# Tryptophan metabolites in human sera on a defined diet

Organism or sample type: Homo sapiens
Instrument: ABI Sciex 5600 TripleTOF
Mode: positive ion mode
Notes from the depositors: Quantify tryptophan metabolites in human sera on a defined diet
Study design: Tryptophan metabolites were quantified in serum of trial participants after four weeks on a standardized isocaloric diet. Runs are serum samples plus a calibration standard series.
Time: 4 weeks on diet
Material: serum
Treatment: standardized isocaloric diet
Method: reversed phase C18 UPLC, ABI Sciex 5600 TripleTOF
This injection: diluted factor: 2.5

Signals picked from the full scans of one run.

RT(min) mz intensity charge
10.58 336.170 3.7e2 -
10.58 341.133 3.5e2 -
10.58 223.154 3.3e2 -
10.58 377.203 3.3e2 -
10.58 97.961 3.2e2 -
10.58 351.274 2.7e2 -
10.58 367.340 2.6e2 -
10.58 225.281 2.1e2 -
10.58 387.282 2.0e2 -
10.58 194.138 1.9e2 -
10.58 307.225 1.8e2 -
10.58 172.151 1.8e2 -
10.58 269.206 1.7e2 -
10.58 181.102 1.4e2 -
10.58 85.948 1.2e2 -
10.58 99.957 1.0e2 -
10.58 149.148 9.4e1 -
10.62 339.307 5.3e2 -
10.62 413.263 3.2e2 -
10.62 311.183 2.2e2 -
10.62 395.214 1.4e2 -
10.62 337.200 1.0e2 -
10.66 279.188 6.7e2 -
10.66 321.203 4.5e2 -
10.66 455.280 4.3e2 -
10.66 431.277 3.3e2 -
10.66 393.267 3.1e2 -
10.66 312.286 3.0e2 -
10.66 235.194 2.8e2 -
10.66 413.314 2.7e2 -
10.66 221.139 1.9e2 -
10.66 465.498 1.8e2 -
10.66 220.204 1.7e2 -
10.66 395.377 1.7e2 -
10.66 301.179 1.6e2 -
10.66 281.168 1.5e2 -
10.66 199.113 1.5e2 -
10.66 265.207 1.2e2 -
10.66 381.234 1.1e2 -
10.66 195.155 9.2e1 -
10.70 343.306 6.8e2 -
10.70 339.303 5.1e2 -
10.70 296.291 2.6e2 -
10.70 173.150 1.2e2 -
10.70 443.217 1.1e2 -
10.73 405.261 4.3e2 -
10.73 147.130 2.0e2 -
10.73 197.137 1.7e2 -
10.73 327.116 1.7e2 -
10.73 191.162 1.2e2 -
10.77 383.212 7.2e2 -
10.81 153.105 6.9e2 -
10.81 315.172 4.5e2 -
10.81 107.094 4.1e2 -
10.81 261.141 3.3e2 -
10.81 251.153 3.2e2 -
10.81 143.121 3.0e2 -
10.81 295.187 2.2e2 -
10.81 111.090 1.6e2 -
10.81 349.223 9.5e1 -
10.85 248.189 5.1e2 -
10.85 181.141 1.2e2 -
10.89 335.162 7.1e2 -
10.89 499.309 6.2e2 -
10.89 299.173 5.8e2 -
10.89 279.126 5.6e2 -
10.89 118.132 5.4e2 -
10.89 195.159 5.4e2 -
10.89 364.252 5.3e2 -
10.89 208.967 4.8e2 -
10.89 114.101 4.7e2 -
10.89 113.973 4.4e2 -
10.89 369.276 4.3e2 -
10.89 305.194 3.9e2 -
10.89 269.164 3.6e2 -
10.89 211.157 3.6e2 -
10.89 108.090 3.2e2 -
10.89 94.972 2.2e2 -
10.89 325.236 2.0e2 -
10.89 323.182 2.0e2 -
10.89 253.207 1.8e2 -
10.89 110.069 1.2e2 -
10.89 102.099 1.1e2 -
10.93 126.974 3.8e2 -
10.93 323.219 2.3e2 -
10.93 253.168 2.0e2 -
10.93 392.333 2.0e2 -
10.93 123.065 9.4e1 -
10.93 212.186 7.4e1 -
11.00 279.187 7.2e2 -
11.00 373.263 4.1e2 -
11.00 329.234 3.6e2 -
11.00 61.043 3.2e2 -
11.00 382.270 3.0e2 -
11.00 351.273 2.9e2 -
11.00 55.012 2.7e2 -
11.00 227.152 2.1e2 -
11.00 293.205 1.8e2 -
11.00 371.279 1.8e2 -
11.00 197.137 1.4e2 -
